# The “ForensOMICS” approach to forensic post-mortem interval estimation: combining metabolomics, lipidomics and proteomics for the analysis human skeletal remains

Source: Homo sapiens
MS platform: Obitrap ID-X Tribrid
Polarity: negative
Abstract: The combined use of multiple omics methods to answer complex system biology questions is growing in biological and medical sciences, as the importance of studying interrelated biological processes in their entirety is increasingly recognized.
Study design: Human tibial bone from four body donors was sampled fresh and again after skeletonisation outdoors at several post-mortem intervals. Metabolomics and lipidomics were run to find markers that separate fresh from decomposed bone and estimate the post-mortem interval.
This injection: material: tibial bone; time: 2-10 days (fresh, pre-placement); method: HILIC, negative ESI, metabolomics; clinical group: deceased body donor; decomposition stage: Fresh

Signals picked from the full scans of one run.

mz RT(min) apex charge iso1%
1029.719 8.23 9.9e4 - -
508.874 8.23 9.0e4 - -
723.575 8.23 8.7e4 1 44
560.347 8.23 8.5e4 1 30
960.679 8.23 7.7e4 - -
801.622 8.23 7.2e4 - -
1027.703 8.23 6.5e4 1 71
578.866 8.23 4.6e4 - -
783.562 8.23 3.9e4 - -
1009.691 8.23 3.8e4 - -
902.640 8.23 3.5e4 - -
854.598 8.23 3.5e4 - -
755.351 8.23 3.4e4 - -
722.405 8.23 3.3e4 - -
575.498 8.23 3.2e4 - -
698.500 8.23 3.1e4 - -
942.560 8.23 2.9e4 - -
868.634 8.23 2.9e4 - -
816.641 8.24 6.8e4 - -
726.541 8.24 6.0e4 1 56
934.661 8.24 5.2e4 - -
1082.694 8.24 5.0e4 1 87
491.400 8.24 4.4e4 - -
920.598 8.24 4.1e4 - -
853.597 8.24 3.7e4 - -
876.623 8.24 3.1e4 - -
887.461 8.24 3.1e4 - -
805.577 8.25 1.2e5 - -
609.344 8.25 1.2e5 1 38
1045.712 8.25 9.2e4 - -
709.560 8.25 7.8e4 1 40
874.573 8.25 7.1e4 1 37
967.683 8.25 5.5e4 1 86
1044.700 8.25 4.4e4 - -
798.423 8.25 4.3e4 - -
924.719 8.25 3.9e4 - -
411.268 8.25 3.9e4 - -
908.645 8.25 3.8e4 - -
623.542 8.25 3.5e4 - -
752.409 8.25 3.5e4 - -
